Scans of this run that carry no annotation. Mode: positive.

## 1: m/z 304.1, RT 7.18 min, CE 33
199.1 (rel. int. 18)
285.4 (rel. int. 3)
286.1 (rel. int. 5)
286.9 (rel. int. 100)

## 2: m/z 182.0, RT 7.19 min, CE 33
133.0 (rel. int. 44)
134.0 (rel. int. 100)
134.9 (rel. int. 37)
136.0 (rel. int. 6)
161.9 (rel. int. 4)
163.2 (rel. int. 10)
163.9 (rel. int. 17)
165.1 (rel. int. 4)

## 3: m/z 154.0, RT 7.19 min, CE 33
107.0 (rel. int. 4)
109.0 (rel. int. 3)
120.9 (rel. int. 2)
125.1 (rel. int. 6)
126.0 (rel. int. 4)
135.1 (rel. int. 18)
135.8 (rel. int. 100)
137.0 (rel. int. 3)
153.9 (rel. int. 5)

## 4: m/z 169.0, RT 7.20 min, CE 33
122.0 (rel. int. 6)
123.0 (rel. int. 4)
139.8 (rel. int. 8)
141.0 (rel. int. 100)
150.0 (rel. int. 12)
151.0 (rel. int. 27)
151.9 (rel. int. 10)

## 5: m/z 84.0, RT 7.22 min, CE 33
83.1 (rel. int. 2)
83.9 (rel. int. 100)

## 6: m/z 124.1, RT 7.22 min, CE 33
67.9 (rel. int. 7)
94.9 (rel. int. 3)
106.9 (rel. int. 100)
123.9 (rel. int. 70)

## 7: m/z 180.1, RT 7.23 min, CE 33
122.9 (rel. int. 3)
131.9 (rel. int. 10)
133.0 (rel. int. 77)
134.0 (rel. int. 100)
135.0 (rel. int. 27)
136.0 (rel. int. 2)
137.1 (rel. int. 2)
150.9 (rel. int. 6)
152.0 (rel. int. 3)
161.0 (rel. int. 8)
162.0 (rel. int. 18)
162.9 (rel. int. 69)
180.2 (rel. int. 4)

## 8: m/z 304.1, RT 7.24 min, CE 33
111.1 (rel. int. 2)
199.1 (rel. int. 24)
285.1 (rel. int. 2)
286.3 (rel. int. 19)
286.9 (rel. int. 100)

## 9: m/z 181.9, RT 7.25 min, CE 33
133.0 (rel. int. 48)
134.0 (rel. int. 100)
135.1 (rel. int. 40)
136.0 (rel. int. 6)
161.9 (rel. int. 2)
163.1 (rel. int. 7)
164.0 (rel. int. 19)
165.0 (rel. int. 3)

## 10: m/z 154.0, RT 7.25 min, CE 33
106.9 (rel. int. 3)
109.0 (rel. int. 2)
124.9 (rel. int. 4)
125.9 (rel. int. 2)
135.7 (rel. int. 100)
136.9 (rel. int. 3)
154.0 (rel. int. 3)

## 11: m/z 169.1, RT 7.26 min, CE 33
122.0 (rel. int. 5)
123.0 (rel. int. 3)
140.1 (rel. int. 9)
141.0 (rel. int. 100)
150.1 (rel. int. 10)
151.0 (rel. int. 23)
152.0 (rel. int. 10)

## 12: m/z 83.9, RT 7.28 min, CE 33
83.0 (rel. int. 2)
83.8 (rel. int. 100)

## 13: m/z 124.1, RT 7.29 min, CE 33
67.8 (rel. int. 6)
94.8 (rel. int. 3)
106.9 (rel. int. 100)
123.9 (rel. int. 65)

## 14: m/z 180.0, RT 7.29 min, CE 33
123.0 (rel. int. 6)
131.9 (rel. int. 16)
133.0 (rel. int. 98)
134.0 (rel. int. 100)
134.9 (rel. int. 31)
136.0 (rel. int. 3)
146.9 (rel. int. 3)
148.1 (rel. int. 3)
151.1 (rel. int. 8)
152.1 (rel. int. 5)
161.0 (rel. int. 20)
162.1 (rel. int. 35)
163.1 (rel. int. 91)
179.9 (rel. int. 5)

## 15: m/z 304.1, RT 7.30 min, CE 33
111.1 (rel. int. 3)
199.0 (rel. int. 23)
285.2 (rel. int. 4)
286.4 (rel. int. 51)
287.0 (rel. int. 100)

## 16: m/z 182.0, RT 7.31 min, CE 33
133.1 (rel. int. 53)
134.1 (rel. int. 100)
135.1 (rel. int. 41)
136.0 (rel. int. 6)
160.9 (rel. int. 3)
162.1 (rel. int. 4)
163.3 (rel. int. 10)
164.0 (rel. int. 21)
165.1 (rel. int. 4)

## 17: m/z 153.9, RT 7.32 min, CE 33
106.9 (rel. int. 4)
109.1 (rel. int. 3)
120.9 (rel. int. 2)
124.8 (rel. int. 6)
125.8 (rel. int. 3)
135.0 (rel. int. 15)
135.8 (rel. int. 100)
137.0 (rel. int. 3)
153.9 (rel. int. 4)

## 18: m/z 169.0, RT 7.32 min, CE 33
122.0 (rel. int. 5)
123.1 (rel. int. 5)
139.9 (rel. int. 7)
141.0 (rel. int. 100)
150.0 (rel. int. 11)
151.0 (rel. int. 28)
152.0 (rel. int. 10)

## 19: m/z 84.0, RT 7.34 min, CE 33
83.9 (rel. int. 100)

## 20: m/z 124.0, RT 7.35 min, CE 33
67.9 (rel. int. 7)
94.8 (rel. int. 3)
106.1 (rel. int. 4)
106.9 (rel. int. 100)
123.9 (rel. int. 65)

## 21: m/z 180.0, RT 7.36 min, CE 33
123.1 (rel. int. 4)
131.9 (rel. int. 16)
132.9 (rel. int. 100)
134.0 (rel. int. 87)
134.9 (rel. int. 27)
136.0 (rel. int. 3)
144.9 (rel. int. 2)
150.9 (rel. int. 10)
152.1 (rel. int. 5)
160.2 (rel. int. 3)
161.0 (rel. int. 16)
161.9 (rel. int. 26)
163.0 (rel. int. 95)
180.0 (rel. int. 5)

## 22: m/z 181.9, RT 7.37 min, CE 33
133.0 (rel. int. 56)
133.9 (rel. int. 100)
135.0 (rel. int. 40)
136.0 (rel. int. 5)
161.0 (rel. int. 2)
161.9 (rel. int. 4)
163.0 (rel. int. 8)
163.9 (rel. int. 18)
164.9 (rel. int. 3)

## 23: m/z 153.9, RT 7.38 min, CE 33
106.8 (rel. int. 3)
109.0 (rel. int. 3)
121.1 (rel. int. 2)
124.9 (rel. int. 5)
126.0 (rel. int. 2)
135.1 (rel. int. 17)
135.8 (rel. int. 100)
137.0 (rel. int. 4)
153.8 (rel. int. 4)

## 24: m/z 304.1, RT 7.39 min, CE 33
199.1 (rel. int. 18)
285.5 (rel. int. 5)
286.9 (rel. int. 100)

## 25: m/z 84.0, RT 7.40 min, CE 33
55.1 (rel. int. 1)
83.8 (rel. int. 100)

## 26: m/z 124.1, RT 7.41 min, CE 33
67.9 (rel. int. 7)
78.9 (rel. int. 2)
95.0 (rel. int. 2)
106.8 (rel. int. 100)
124.0 (rel. int. 76)

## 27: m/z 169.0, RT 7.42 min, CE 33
122.1 (rel. int. 5)
123.0 (rel. int. 4)
140.1 (rel. int. 9)
141.2 (rel. int. 100)
149.9 (rel. int. 12)
150.9 (rel. int. 26)
152.0 (rel. int. 9)

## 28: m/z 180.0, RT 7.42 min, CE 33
122.9 (rel. int. 4)
132.0 (rel. int. 20)
133.1 (rel. int. 98)
134.0 (rel. int. 92)
135.1 (rel. int. 25)
136.1 (rel. int. 3)
151.0 (rel. int. 7)
152.0 (rel. int. 5)
161.0 (rel. int. 19)
162.0 (rel. int. 26)
163.1 (rel. int. 100)
180.0 (rel. int. 5)

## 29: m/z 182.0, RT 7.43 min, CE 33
133.0 (rel. int. 50)
133.9 (rel. int. 100)
135.0 (rel. int. 39)
136.0 (rel. int. 6)
161.0 (rel. int. 3)
161.9 (rel. int. 3)
163.0 (rel. int. 6)
163.9 (rel. int. 25)
164.9 (rel. int. 3)

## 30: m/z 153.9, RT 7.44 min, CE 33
107.0 (rel. int. 4)
109.0 (rel. int. 2)
125.0 (rel. int. 7)
126.0 (rel. int. 3)
135.2 (rel. int. 23)
135.9 (rel. int. 100)
137.0 (rel. int. 4)
154.0 (rel. int. 4)

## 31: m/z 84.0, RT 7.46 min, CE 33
55.0 (rel. int. 1)
81.0 (rel. int. 1)
83.8 (rel. int. 100)

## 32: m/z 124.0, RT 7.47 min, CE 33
67.9 (rel. int. 7)
78.9 (rel. int. 3)
95.1 (rel. int. 2)
106.0 (rel. int. 5)
106.9 (rel. int. 100)
123.9 (rel. int. 75)

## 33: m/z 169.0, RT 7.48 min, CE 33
122.0 (rel. int. 6)
123.1 (rel. int. 5)
139.9 (rel. int. 9)
141.0 (rel. int. 100)
149.9 (rel. int. 12)
151.0 (rel. int. 29)
152.0 (rel. int. 9)

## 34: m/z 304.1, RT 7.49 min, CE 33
111.0 (rel. int. 2)
199.0 (rel. int. 18)
285.2 (rel. int. 4)
286.3 (rel. int. 21)
286.9 (rel. int. 100)

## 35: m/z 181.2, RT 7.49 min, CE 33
131.9 (rel. int. 4)
132.9 (rel. int. 62)
134.0 (rel. int. 100)
135.0 (rel. int. 36)
136.0 (rel. int. 4)
160.8 (rel. int. 3)
162.0 (rel. int. 6)
163.0 (rel. int. 20)
164.0 (rel. int. 4)

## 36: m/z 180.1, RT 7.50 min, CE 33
123.0 (rel. int. 5)
131.9 (rel. int. 14)
133.0 (rel. int. 100)
133.9 (rel. int. 88)
135.0 (rel. int. 26)
136.0 (rel. int. 2)
146.9 (rel. int. 4)
148.1 (rel. int. 2)
151.1 (rel. int. 6)
152.0 (rel. int. 5)
160.9 (rel. int. 17)
161.9 (rel. int. 21)
163.1 (rel. int. 78)
180.1 (rel. int. 4)

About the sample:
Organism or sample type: Nicotiana tabacum
Material: leaf
Method: LC-MS positive ion mode, Thermo LTQ
Strain: White Burley
Data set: M-CMV infected Nicotiana tabacum
